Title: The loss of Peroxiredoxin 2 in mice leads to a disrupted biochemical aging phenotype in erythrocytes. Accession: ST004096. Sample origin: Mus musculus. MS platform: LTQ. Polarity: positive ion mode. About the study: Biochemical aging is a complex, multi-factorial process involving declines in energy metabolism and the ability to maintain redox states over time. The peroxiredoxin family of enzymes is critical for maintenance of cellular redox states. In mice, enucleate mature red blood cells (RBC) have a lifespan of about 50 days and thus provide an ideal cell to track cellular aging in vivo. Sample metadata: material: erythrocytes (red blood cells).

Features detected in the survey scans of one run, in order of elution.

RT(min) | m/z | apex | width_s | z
5.27 | 819.4 | 1.3e4 | 4 | -
5.28 | 829.5 | 6.9e4 | 6 | -
5.28 | 753.9 | 6.2e4 | 2 | 1
5.28 | 646.6 | 5.8e4 | 2 | -
5.28 | 750.7 | 4.9e4 | 4 | -
5.28 | 371.4 | 3.7e4 | 7 | -
5.28 | 757.6 | 3.7e4 | 4 | -
5.28 | 481.2 | 3.2e4 | 8 | -
5.28 | 838.8 | 3.2e4 | 4 | -
5.28 | 721.5 | 3.2e4 | 6 | -
5.28 | 577.4 | 2.6e4 | 10 | -
5.28 | 732.4 | 2.5e4 | 3 | -
5.28 | 532.3 | 2.5e4 | 4 | -
5.28 | 452.2 | 1.7e4 | 3 | -
5.28 | 296.1 | 4.9e4 | 3 | -
5.28 | 227.2 | 4.9e4 | 8 | -
5.28 | 519.5 | 3.4e4 | 5 | -
5.28 | 668.9 | 2.4e4 | 2 | -
5.28 | 745.1 | 1.5e4 | 5 | -
5.29 | 718.4 | 6.0e4 | 2 | -
5.29 | 289.3 | 5.4e4 | 3 | -
5.29 | 752.7 | 5.0e4 | 4 | -
5.29 | 388.2 | 3.0e4 | 13 | -
5.29 | 715.3 | 2.9e4 | 6 | -
5.29 | 159.1 | 2.8e4 | 12 | -
5.29 | 710.9 | 2.4e4 | 7 | -
5.30 | 798.7 | 7.4e4 | 2 | -
5.30 | 713.6 | 6.0e4 | 3 | -
5.30 | 813.0 | 5.7e4 | 3 | -
5.30 | 334.1 | 5.2e4 | 5 | -
5.30 | 294.2 | 4.8e4 | 6 | -
5.30 | 244.1 | 4.7e4 | 6 | -
5.30 | 370.2 | 4.5e4 | 4 | -
5.30 | 851.5 | 4.3e4 | 1 | -
5.30 | 833.0 | 3.5e4 | 5 | -
5.30 | 837.0 | 3.5e4 | 6 | -
5.30 | 796.7 | 3.3e4 | 4 | -
5.30 | 690.3 | 3.0e4 | 4 | -
5.30 | 453.2 | 2.9e4 | 4 | -
5.30 | 532.0 | 2.6e4 | 4 | -
5.30 | 847.6 | 2.6e4 | 8 | -
5.30 | 250.2 | 2.2e4 | 6 | -
5.30 | 430.5 | 1.9e4 | 5 | -
5.30 | 635.6 | 1.8e4 | 2 | -
5.30 | 540.3 | 1.8e4 | 5 | -
5.30 | 686.6 | 1.6e4 | 4 | -
5.30 | 422.4 | 7.0e4 | 6 | -
5.30 | 828.4 | 6.1e4 | 7 | -
5.30 | 722.5 | 5.1e4 | 3 | -
5.30 | 432.3 | 5.0e4 | 7 | -
5.30 | 717.1 | 4.1e4 | 2 | -
5.30 | 689.1 | 4.0e4 | 2 | 1
5.30 | 868.3 | 3.0e4 | 6 | -
5.30 | 605.5 | 3.0e4 | 4 | -
5.30 | 667.8 | 2.8e4 | 11 | -
5.30 | 696.1 | 2.7e4 | 5 | -
5.30 | 746.8 | 2.5e4 | 2 | -
5.30 | 515.6 | 2.4e4 | 7 | -
5.30 | 676.8 | 2.4e4 | 2 | -
5.30 | 670.7 | 2.3e4 | 8 | -
5.30 | 583.4 | 2.3e4 | 4 | -
5.30 | 653.3 | 1.8e4 | 5 | -
5.30 | 509.3 | 1.8e4 | 5 | -
5.30 | 776.4 | 1.7e4 | 2 | -
5.31 | 727.7 | 5.8e4 | 3 | -
5.31 | 723.4 | 4.9e4 | 4 | -
5.31 | 256.2 | 4.5e4 | 5 | -
5.31 | 574.2 | 4.0e4 | 4 | -
5.31 | 724.5 | 3.6e4 | 4 | -
5.31 | 253.3 | 2.5e4 | 11 | -
5.31 | 513.6 | 2.3e4 | 5 | -
5.31 | 588.2 | 2.0e4 | 7 | -
5.31 | 698.8 | 1.9e4 | 5 | -
5.31 | 115.1 | 1.8e4 | 4 | -
5.32 | 477.2 | 7.3e4 | 2 | -
5.32 | 387.2 | 5.8e4 | 7 | -
5.32 | 315.3 | 4.8e4 | 3 | -
5.32 | 834.3 | 4.2e4 | 7 | -
5.32 | 630.5 | 3.9e4 | 3 | -
5.32 | 832.5 | 3.7e4 | 3 | -
5.32 | 705.5 | 3.6e4 | 2 | -
5.32 | 818.6 | 3.3e4 | 3 | -
5.32 | 764.6 | 3.2e4 | 5 | -
5.32 | 104.2 | 3.0e4 | 12 | -
5.32 | 840.4 | 3.0e4 | 2 | 1
5.32 | 725.3 | 2.9e4 | 4 | -
5.32 | 623.6 | 2.9e4 | 3 | -
5.32 | 737.4 | 2.9e4 | 8 | -
5.32 | 691.7 | 2.8e4 | 3 | -
5.32 | 731.7 | 2.8e4 | 4 | -
5.32 | 710.0 | 2.5e4 | 4 | -
5.32 | 618.4 | 2.5e4 | 6 | -
5.32 | 193.2 | 2.2e4 | 7 | -
5.32 | 620.7 | 2.2e4 | 3 | -
5.32 | 645.5 | 2.0e4 | 4 | -
5.32 | 460.0 | 1.9e4 | 2 | -
5.32 | 581.4 | 1.8e4 | 2 | -
5.32 | 559.5 | 1.6e4 | 4 | -
5.32 | 476.2 | 6.2e4 | 6 | -
5.32 | 464.1 | 4.4e4 | 3 | -
5.32 | 103.2 | 4.4e4 | 11 | -
5.32 | 647.4 | 3.5e4 | 4 | -
5.32 | 652.2 | 3.2e4 | 4 | -
5.32 | 504.2 | 2.5e4 | 3 | -
5.32 | 783.7 | 2.4e4 | 4 | -
5.32 | 609.5 | 2.0e4 | 5 | -
5.33 | 808.6 | 5.8e4 | 5 | -
5.33 | 412.6 | 5.7e4 | 3 | -
5.33 | 533.4 | 3.9e4 | 5 | -
5.33 | 759.8 | 2.6e4 | 4 | -
5.33 | 282.2 | 2.5e4 | 12 | -
5.33 | 648.4 | 2.5e4 | 7 | -
5.33 | 226.4 | 2.5e4 | 4 | -
5.33 | 665.3 | 2.4e4 | 3 | -
5.33 | 636.4 | 2.3e4 | 2 | -
5.33 | 580.3 | 2.2e4 | 4 | -
5.33 | 638.0 | 1.5e4 | 3 | -
5.34 | 522.6 | 6.8e4 | 2 | 1
5.34 | 378.2 | 5.1e4 | 5 | -
5.34 | 129.1 | 4.7e4 | 14 | -
5.34 | 666.4 | 3.5e4 | 2 | -
5.34 | 157.2 | 3.3e4 | 22 | -
5.34 | 561.5 | 3.3e4 | 4 | -
5.34 | 873.9 | 2.5e4 | 2 | -
5.34 | 662.6 | 2.4e4 | 4 | -
5.34 | 793.6 | 2.0e4 | 5 | -
5.34 | 474.3 | 1.9e4 | 4 | -
5.34 | 673.4 | 1.6e4 | 4 | -
5.34 | 220.1 | 1.5e4 | 2 | -
5.34 | 192.1 | 1.4e4 | 8 | -
5.34 | 286.1 | 5.2e4 | 10 | -
5.34 | 511.3 | 4.4e4 | 2 | -
5.34 | 506.2 | 3.9e4 | 3 | -
5.34 | 741.0 | 3.0e4 | 5 | -
5.34 | 750.1 | 2.7e4 | 2 | -
5.34 | 669.5 | 2.7e4 | 5 | -
5.34 | 772.3 | 2.6e4 | 6 | -
5.34 | 830.2 | 2.5e4 | 2 | -
5.34 | 849.6 | 2.5e4 | 2 | -
5.34 | 660.6 | 2.4e4 | 8 | -
5.34 | 178.1 | 2.4e4 | 6 | -
5.34 | 510.0 | 2.4e4 | 4 | -
5.34 | 681.2 | 2.3e4 | 7 | -
5.34 | 143.2 | 2.0e4 | 5 | -
5.35 | 410.2 | 7.3e4 | 20 | -
5.35 | 383.2 | 6.1e4 | 4 | -
5.35 | 327.2 | 5.4e4 | 2 | -
5.35 | 295.3 | 5.1e4 | 8 | -
5.35 | 757.0 | 4.8e4 | 2 | -
5.35 | 758.6 | 3.9e4 | 5 | -
5.35 | 774.2 | 3.2e4 | 4 | -
5.35 | 575.3 | 2.9e4 | 4 | -
5.35 | 374.2 | 2.9e4 | 7 | -
5.35 | 611.8 | 2.4e4 | 3 | -
5.35 | 624.0 | 2.3e4 | 4 | -
5.35 | 545.3 | 2.3e4 | 3 | -
5.35 | 194.2 | 1.9e4 | 7 | -
5.36 | 766.9 | 4.0e4 | 8 | -
5.36 | 651.4 | 3.3e4 | 3 | -
5.36 | 160.3 | 3.2e4 | 7 | -
5.36 | 702.4 | 3.2e4 | 9 | -
5.36 | 537.5 | 3.0e4 | 4 | -
5.36 | 795.0 | 2.7e4 | 4 | -
5.36 | 501.2 | 2.4e4 | 4 | -
5.36 | 586.2 | 2.4e4 | 6 | -
5.36 | 689.4 | 2.2e4 | 4 | -
5.36 | 842.4 | 2.0e4 | 9 | -
5.36 | 158.3 | 2.0e4 | 6 | -
5.36 | 678.0 | 1.8e4 | 3 | -
5.36 | 823.5 | 6.5e4 | 4 | -
5.36 | 846.6 | 5.0e4 | 8 | -
5.36 | 461.4 | 4.9e4 | 2 | -
5.36 | 646.3 | 4.9e4 | 3 | -
5.36 | 760.4 | 3.6e4 | 7 | -
5.36 | 765.9 | 3.6e4 | 8 | -
5.36 | 629.4 | 3.4e4 | 4 | -
5.36 | 624.9 | 3.3e4 | 3 | -
5.36 | 592.5 | 2.1e4 | 4 | -
5.36 | 619.2 | 2.1e4 | 7 | -
5.36 | 655.8 | 2.1e4 | 8 | -
5.36 | 170.1 | 1.8e4 | 10 | -
5.36 | 881.5 | 1.7e4 | 5 | -
5.36 | 685.9 | 1.5e4 | 5 | -
5.37 | 271.2 | 6.5e4 | 2 | -
5.37 | 168.1 | 4.6e4 | 10 | -
5.37 | 608.3 | 4.4e4 | 3 | -
5.37 | 500.1 | 3.8e4 | 3 | -
5.37 | 782.6 | 3.6e4 | 6 | -
5.37 | 887.6 | 2.8e4 | 3 | -
5.37 | 672.2 | 2.7e4 | 6 | -
5.37 | 845.4 | 2.3e4 | 2 | -
5.37 | 794.1 | 2.3e4 | 5 | -
5.37 | 709.5 | 2.3e4 | 2 | -
5.37 | 523.2 | 2.2e4 | 2 | -
5.37 | 680.3 | 2.1e4 | 5 | -
5.37 | 769.2 | 1.9e4 | 7 | -
5.37 | 791.4 | 1.9e4 | 5 | -
5.37 | 696.7 | 1.9e4 | 3 | -
5.37 | 569.3 | 1.6e4 | 2 | -
5.37 | 733.0 | 1.4e4 | 2 | -
